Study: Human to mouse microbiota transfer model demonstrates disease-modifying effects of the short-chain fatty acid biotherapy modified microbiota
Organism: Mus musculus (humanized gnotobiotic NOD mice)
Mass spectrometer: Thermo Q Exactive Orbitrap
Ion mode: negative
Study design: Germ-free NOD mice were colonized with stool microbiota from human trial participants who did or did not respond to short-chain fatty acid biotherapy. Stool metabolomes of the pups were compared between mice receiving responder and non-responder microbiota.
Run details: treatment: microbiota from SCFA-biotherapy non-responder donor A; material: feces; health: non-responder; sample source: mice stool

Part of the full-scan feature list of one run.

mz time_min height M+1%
283.2642 7.74 6.8e5 -
188.0562 7.74 4.3e5 -
289.0618 7.75 8.8e5 -
256.2360 7.75 6.2e5 -
228.0334 7.75 4.0e5 -
296.0772 7.75 3.8e5 -
171.0297 7.77 1.8e6 -
265.1073 7.77 1.8e6 -
190.0177 7.77 1.5e6 -
166.0142 7.77 1.5e6 -
241.2170 7.77 1.1e6 -
134.0369 7.77 1.0e6 -
293.1755 7.77 9.6e5 -
579.1338 7.77 4.7e5 -
276.0541 7.77 4.2e5 -
157.9915 7.77 3.5e5 -
509.2177 7.77 3.3e5 -
147.0656 7.78 1.3e6 -
315.1079 7.78 6.9e5 -
274.0751 7.78 5.5e5 -
116.0715 7.78 3.0e5 -
251.1024 7.80 6.3e5 -
361.1608 7.80 2.5e5 -
249.0876 7.81 1.6e6 -
357.1003 7.81 1.1e6 -
247.5435 7.81 6.0e5 -
298.1307 7.81 4.3e5 -
205.0713 7.83 2.7e6 -
491.1249 7.83 1.8e6 -
197.0123 7.83 1.0e6 -
256.0940 7.83 4.1e5 -
255.0987 7.83 3.7e5 -
184.0435 7.83 2.9e5 -
165.0439 7.84 1.7e6 -
267.1463 7.84 5.7e5 -
234.0880 7.84 5.3e5 -
381.1392 7.84 4.7e5 -
121.0588 7.84 4.2e5 -
137.0353 7.84 4.1e5 -
229.1187 7.84 3.8e5 -
203.0347 7.84 3.3e5 -
350.2050 7.84 3.2e5 -
188.0926 7.86 1.7e6 -
245.0585 7.86 7.2e5 -
453.2140 7.86 6.5e5 -
189.0554 7.86 4.1e5 -
168.0776 7.86 3.0e5 -
106.0416 7.87 4.8e5 -
239.1033 7.87 4.4e5 -
492.1271 7.87 4.3e5 -
356.0984 7.87 3.6e5 -
169.0980 7.87 3.1e5 -
123.9019 7.89 1.5e6 -
349.1529 7.89 1.2e6 -
187.0374 7.89 1.2e6 -
349.0021 7.89 7.2e5 -
218.0124 7.89 5.8e5 -
465.2347 7.89 4.3e5 -
291.0498 7.89 2.8e5 -
226.0830 7.89 2.8e5 -
111.0449 7.89 2.8e5 -
253.1079 7.90 1.6e6 -
554.1392 7.90 9.1e5 -
151.0069 7.90 6.3e5 -
377.2173 7.90 6.0e5 -
317.0856 7.90 4.6e5 -
116.9343 7.90 4.2e5 -
183.0774 7.90 3.5e5 -
223.0719 7.90 2.9e5 -
415.1782 7.92 1.1e6 33
165.0286 7.92 9.3e5 -
240.0595 7.92 5.6e5 -
384.1293 7.92 3.8e5 -
248.0926 7.92 3.8e5 -
257.1226 7.92 3.7e5 -
320.1134 7.92 3.5e5 -
347.1252 7.92 3.1e5 -
85.0292 7.92 2.8e5 -
412.1244 7.92 2.5e5 -
224.0019 7.93 2.9e5 -
323.1609 7.93 2.6e5 -
262.0726 7.93 2.3e5 -
163.0398 7.93 2.2e5 -
174.0485 7.95 4.9e5 -
230.1028 7.95 3.4e5 -
364.1033 7.95 3.2e5 -
209.0925 7.95 2.7e5 -
165.0323 7.96 1.3e6 -
262.0854 7.96 1.0e6 -
365.0817 7.96 9.5e5 -
213.0877 7.96 7.1e5 -
397.1708 7.96 5.1e5 -
274.0928 7.96 4.4e5 -
363.1790 7.96 4.2e5 -
437.1561 7.96 4.0e5 -
266.1025 7.96 3.2e5 -
246.0439 7.96 3.1e5 -
261.0980 7.98 7.2e5 -
123.0278 7.98 4.9e5 -
251.1132 7.98 4.6e5 -
358.1979 7.98 4.4e5 -
229.0351 7.98 3.9e5 -
637.3069 7.98 3.7e5 -
123.0561 7.98 3.7e5 -
201.0225 7.98 3.5e5 -
303.1448 7.98 3.1e5 -
128.0715 7.98 2.9e5 -
301.0560 7.99 1.3e6 -
238.0350 7.99 9.7e5 -
247.0279 7.99 4.7e5 -
321.0397 7.99 4.6e5 -
171.0660 7.99 3.7e5 -
348.1079 7.99 2.3e5 -
182.0368 8.01 9.0e5 -
414.0868 8.01 5.3e5 -
169.0174 8.01 4.4e5 -
228.0332 8.01 3.5e5 -
343.1506 8.01 3.4e5 -
403.1210 8.01 3.1e5 -
610.1482 8.01 3.1e5 -
215.0922 8.01 3.1e5 -
220.0615 8.01 3.0e5 -
377.1334 8.01 2.8e5 -
190.0366 8.03 1.1e6 -
266.0891 8.03 9.8e5 -
298.5708 8.03 9.1e5 -
313.1398 8.03 4.1e5 -
291.1344 8.03 3.0e5 -
310.1288 8.03 3.0e5 -
255.0703 8.03 3.0e5 -
186.0769 8.04 1.9e6 -
272.0760 8.04 1.9e6 -
237.0403 8.04 1.2e6 -
633.2934 8.04 7.0e5 -
286.1292 8.04 3.9e5 -
433.1596 8.04 2.7e5 -
189.0453 8.06 1.9e6 23
379.0962 8.06 1.5e6 -
305.6135 8.06 1.1e6 30
380.0981 8.06 7.3e5 -
280.0941 8.06 4.7e5 -
194.0818 8.06 4.6e5 -
215.1033 8.06 3.9e5 -
293.1500 8.06 3.8e5 -
359.1457 8.06 2.9e5 -
287.1251 8.06 2.9e5 -
406.1981 8.06 2.9e5 -
476.2233 8.06 2.8e5 -
212.0326 8.07 2.6e6 -
144.0451 8.07 2.0e6 -
221.0124 8.07 6.4e5 -
193.0173 8.07 5.7e5 -
318.1668 8.07 5.2e5 -
297.5630 8.07 4.8e5 -
351.1813 8.07 4.0e5 -
150.0558 8.07 3.5e5 -
599.1508 8.07 3.4e5 -
353.1348 8.07 3.4e5 -
311.1043 8.07 3.4e5 -
172.0402 8.07 3.2e5 -
278.1147 8.07 2.8e5 -
207.0765 8.07 2.3e5 -
217.1190 8.09 1.4e6 -
152.9861 8.09 1.2e6 -
190.0328 8.09 1.1e6 -
595.1293 8.09 8.1e5 -
231.0769 8.09 5.0e5 -
131.0371 8.09 4.9e5 -
210.0432 8.09 3.3e5 -
371.0954 8.09 2.9e5 -
309.1092 8.09 2.6e5 -
207.0507 8.09 2.6e5 -
116.0715 8.09 2.3e5 -
675.3882 8.10 1.4e6 33
190.0794 8.10 1.0e6 -
154.9807 8.10 4.8e5 -
326.0877 8.10 4.8e5 -
226.1081 8.10 3.7e5 -
265.0710 8.10 2.5e5 -
610.2351 8.12 1.3e6 29
258.1443 8.12 8.2e5 -
381.1907 8.12 5.7e5 -
375.1560 8.12 4.2e5 -
177.0403 8.12 4.1e5 -
804.4426 8.12 2.7e5 -
210.0157 8.12 2.2e5 -
184.1089 8.13 1.9e6 -
297.0611 8.13 1.6e6 -
175.0246 8.13 1.1e6 -
633.7942 8.13 4.2e5 -
205.0350 8.13 3.1e5 -
413.0792 8.13 2.9e5 -
309.1456 8.13 2.5e5 -
206.0125 8.15 1.8e6 -
185.0565 8.15 1.7e6 -
139.0034 8.15 9.2e5 -
349.1395 8.15 5.6e5 -
245.0123 8.15 5.0e5 -
267.1348 8.15 4.4e5 -
342.1184 8.15 4.3e5 -
